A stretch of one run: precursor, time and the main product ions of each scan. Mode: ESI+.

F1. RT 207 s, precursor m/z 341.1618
#Mass	I(rel)
84.052	79
101.031	60
105.043	70
150.069	103
168.082	1000
169.085	59
178.065	76
184.115	113
196.079	161
198.057	45
253.142	55
263.126	42
267.158	215
268.156	49
281.138	500
282.141	47
295.154	260
309.132	47
313.165	574
314.168	93
323.151	75
341.159	172

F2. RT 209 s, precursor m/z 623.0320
#Mass	I(rel)
289.932	38
331.943	76
351.951	59
353.946	39
393.964	141
413.971	110
415.965	113
455.983	110
457.979	36
475.991	162
477.986	270
540.004	784
541.006	64
558.016	233
623.031	1000

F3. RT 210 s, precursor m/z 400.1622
#Mass	I(rel)
84.016	30
95.058	106
123.055	214
130.027	53
148.038	49
157.055	47
174.018	34
199.015	51
215.034	57
216.043	738
217.045	114
218.041	33
228.043	30
242.024	433
243.026	64
338.122	287
339.126	60
356.134	1000
357.137	228
358.133	56
382.151	45
400.162	569

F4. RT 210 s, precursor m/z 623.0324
#Mass	I(rel)
289.934	40
331.943	88
351.952	57
393.965	145
395.957	40
413.968	103
415.967	93
455.981	124
457.978	51
475.989	173
477.986	289
540.004	752
541.006	97
558.015	295
623.031	1000

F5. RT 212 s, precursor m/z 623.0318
#Mass	I(rel)
289.931	39
331.945	79
351.951	51
393.964	157
413.971	98
415.966	107
455.981	128
457.978	53
475.989	151
477.986	288
478.988	37
540.004	791
541.007	88
558.014	270
623.031	1000

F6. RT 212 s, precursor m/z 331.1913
#Mass	I(rel)
105.043	98
106.048	25
112.087	34
118.040	24
127.087	35
130.041	41
132.059	114
133.078	22
143.048	39
144.058	1000
145.062	98
146.038	204
147.039	21
155.104	23
158.131	25
170.043	21
171.074	66
188.053	199
189.056	42
217.082	29
285.181	22
329.216	55

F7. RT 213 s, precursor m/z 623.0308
#Mass	I(rel)
269.923	35
289.930	61
290.916	36
331.943	95
333.939	41
351.951	75
373.956	44
393.965	177
395.960	39
413.972	110
415.966	112
455.983	157
457.981	46
475.990	185
477.985	327
478.985	39
540.004	839
541.006	85
558.014	282
623.031	1000

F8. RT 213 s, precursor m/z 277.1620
#Mass	I(rel)
79.024	62
103.027	129
105.043	1000
106.048	96
117.044	28
123.985	30
131.064	38
135.092	39
139.979	30
141.996	69
150.108	35
161.077	32
173.088	123
179.061	32
185.986	30
188.087	36
204.001	33
205.115	34
219.044	28
224.099	50
225.053	33
244.093	32

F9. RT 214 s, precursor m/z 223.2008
#Mass	I(rel)
83.029	59
97.049	270
110.059	60
140.938	51
151.101	84
153.117	369
154.119	93
159.091	50
165.115	84
167.133	532
168.140	103
180.142	50
182.068	61
221.182	83
223.200	1000

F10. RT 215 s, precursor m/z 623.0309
#Mass	I(rel)
269.926	41
289.932	54
290.916	35
331.945	92
333.940	38
351.950	63
353.946	39
393.964	156
411.975	36
413.969	111
415.966	120
455.983	160
457.978	45
475.988	167
477.986	339
540.005	865
541.007	61
558.015	265
623.032	1000

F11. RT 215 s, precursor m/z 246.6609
#Mass	I(rel)
79.026	44
83.038	51
95.033	98
97.012	93
105.044	1000
119.061	36
121.015	103
124.063	64
134.073	806
135.075	42
139.026	231
139.051	54
143.066	49
161.111	52
174.068	38
174.979	37
198.104	270
245.159	40

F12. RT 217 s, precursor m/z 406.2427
#Mass	I(rel)
103.027	33
105.044	84
130.026	29
131.025	744
132.029	59
148.040	29
152.000	24
155.093	24
187.106	42
188.048	31
188.088	1000
189.093	152
202.104	125
258.181	38
259.169	27
276.197	61
368.153	24
388.229	39
389.216	30
390.215	31
404.272	62
406.241	285

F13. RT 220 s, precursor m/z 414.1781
#Mass	I(rel)
107.059	22
121.076	18
130.041	22
131.061	16
149.074	46
199.014	55
215.033	13
216.042	97
217.046	14
226.027	40
228.045	12
244.039	16
258.056	99
259.059	17
297.150	21
356.133	56
357.135	15
364.138	25
382.151	1000
383.154	252
384.150	71
414.177	467

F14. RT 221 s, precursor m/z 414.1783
#Mass	I(rel)
71.018	13
105.043	17
107.059	32
130.041	16
149.073	47
157.058	14
199.015	91
216.042	129
226.027	55
244.038	16
254.059	16
258.056	87
259.055	16
297.148	18
326.203	16
356.136	54
357.133	13
364.138	25
382.150	1000
383.154	262
384.150	52
414.178	396

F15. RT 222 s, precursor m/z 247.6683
#Mass	I(rel)
83.057	106
95.033	247
95.057	91
97.017	44
105.045	88
107.059	77
109.073	48
111.052	58
121.014	347
124.065	52
135.095	65
139.027	699
147.096	45
154.111	187
167.120	60
177.120	153
178.123	52
198.106	1000
199.108	131
222.177	52
236.192	147
245.184	56

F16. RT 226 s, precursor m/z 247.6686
#Mass	I(rel)
81.041	46
93.017	36
93.042	58
95.033	272
95.058	64
97.012	129
121.015	418
121.052	39
133.052	76
135.094	35
139.027	1000
140.032	48
141.105	67
147.070	74
154.112	49
189.121	100
198.105	995
199.107	86
217.153	50
228.218	49
229.155	55
243.168	41

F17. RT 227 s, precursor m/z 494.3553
#Mass	I(rel)
71.056	16
95.033	211
96.037	10
113.046	26
123.093	12
141.105	49
235.129	12
237.145	11
251.161	18
391.288	1000
392.292	266
393.298	28
407.283	27
435.280	21
450.363	590
451.367	229
452.368	26

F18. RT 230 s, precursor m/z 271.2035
#Mass	I(rel)
77.010	17
79.024	11
97.049	67
100.048	24
103.025	31
105.043	625
106.047	24
110.058	23
123.064	19
124.075	13
143.036	18
165.115	19
167.133	88
168.136	15
180.142	24
199.104	10
201.122	187
202.123	38
210.088	14
238.082	22
269.187	27
271.204	1000

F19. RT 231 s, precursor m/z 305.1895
#Mass	I(rel)
77.011	9
79.025	28
97.048	10
103.028	31
104.033	7
105.022	11
105.043	638
106.046	41
109.049	14
110.058	45
129.051	7
151.063	8
157.081	7
174.998	7
184.094	10
201.120	134
202.125	20
214.128	14
215.133	10
305.190	1000

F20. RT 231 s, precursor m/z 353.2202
#Mass	I(rel)
105.044	77
123.014	56
126.005	58
168.058	79
222.929	56
224.112	58
238.145	179
264.154	72
266.141	395
267.142	189
284.151	1000
285.109	64
285.155	267
318.839	53
351.206	83
353.217	532

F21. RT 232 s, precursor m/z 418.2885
#Mass	I(rel)
105.043	124
130.026	57
130.099	325
158.039	66
159.049	79
160.069	58
230.077	55
230.193	54
270.174	108
277.103	60
302.200	71
330.204	181
331.214	63
332.216	115
348.205	254
349.211	59
350.219	111
351.229	73
416.241	65
416.282	113
416.332	64
418.289	1000

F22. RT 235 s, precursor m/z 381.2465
#Mass	I(rel)
105.043	67
144.059	38
145.060	28
160.091	34
161.054	24
175.103	37
184.087	24
234.135	31
242.198	30
244.158	34
246.013	24
250.163	41
260.152	167
261.155	41
262.164	103
275.200	30
276.168	53
292.213	26
310.226	42
353.210	43
379.234	39
381.246	1000

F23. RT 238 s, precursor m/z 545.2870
#Mass	I(rel)
83.057	48
111.054	79
122.002	309
130.026	60
139.052	45
147.095	57
149.110	48
155.068	192
157.065	197
161.111	79
175.077	87
188.018	75
231.195	145
234.027	84
241.180	48
251.055	162
259.192	101
277.204	1000
278.207	215
295.215	221
416.239	99
545.286	141

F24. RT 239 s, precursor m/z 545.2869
#Mass	I(rel)
83.056	72
111.055	149
122.002	360
130.025	102
142.009	68
147.096	69
149.110	61
155.067	272
157.065	254
161.111	85
175.077	89
188.018	80
231.195	149
234.029	90
241.181	53
251.054	210
259.193	72
277.203	1000
278.207	261
295.215	216
416.239	134
545.286	148

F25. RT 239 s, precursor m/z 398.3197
#Mass	I(rel)
95.022	72
119.062	64
130.100	87
150.079	51
157.066	52
163.092	93
170.131	68
182.170	169
198.202	120
200.184	1000
201.185	115
209.101	144
226.201	403
228.179	73
243.158	70
258.193	56
275.187	61
284.213	67
293.199	484
294.201	127
380.309	92
398.320	260

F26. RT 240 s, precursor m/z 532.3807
#Mass	I(rel)
144.079	58
236.134	1000
237.137	114
238.138	12
372.228	32
390.241	200
391.244	48
404.259	10
412.264	22
430.273	115
431.277	34
476.329	17
477.332	13
494.344	215
495.348	70
496.349	10
512.354	473
513.358	151
514.369	41
515.363	12
530.365	190
532.381	139

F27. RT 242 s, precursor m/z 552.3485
#Mass	I(rel)
154.038	35
295.103	57
325.149	36
449.276	189
450.283	72
451.286	59
465.275	1000
466.282	248
467.291	154
493.276	375
494.272	86
495.286	50
496.295	34
550.331	43
552.347	125

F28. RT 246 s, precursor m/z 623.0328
#Mass	I(rel)
269.924	50
287.936	50
289.930	65
291.926	53
311.938	40
331.944	109
351.951	87
353.947	42
373.957	48
393.964	245
395.960	42
413.971	143
415.966	122
455.983	178
457.981	57
475.989	234
477.985	378
540.005	978
541.007	112
558.015	315
623.032	1000

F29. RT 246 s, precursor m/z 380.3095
#Mass	I(rel)
91.025	31
105.043	38
123.018	31
142.098	146
151.068	31
184.187	50
222.207	46
228.177	78
250.162	42
266.200	28
278.198	27
279.198	42
337.194	35
362.295	56
380.309	1000

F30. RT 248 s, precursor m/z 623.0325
#Mass	I(rel)
125.968	40
289.932	57
290.914	37
331.944	102
351.952	63
353.949	38
371.962	39
393.964	169
413.970	88
415.965	126
455.983	141
457.978	46
475.990	176
477.985	375
540.005	868
541.006	91
558.014	247
623.032	1000

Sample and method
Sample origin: Xerocomus spadiceus
Mass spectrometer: impact HD
Study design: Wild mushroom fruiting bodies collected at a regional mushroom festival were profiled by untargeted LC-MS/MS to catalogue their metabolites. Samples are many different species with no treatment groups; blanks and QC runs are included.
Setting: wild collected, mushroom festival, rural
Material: mushroom fruiting body tissue
Extract: methanol
Data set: Mount Pisgah Mushrooms 2019 Samples
Keywords: Mushrooms, Mount Pisgah
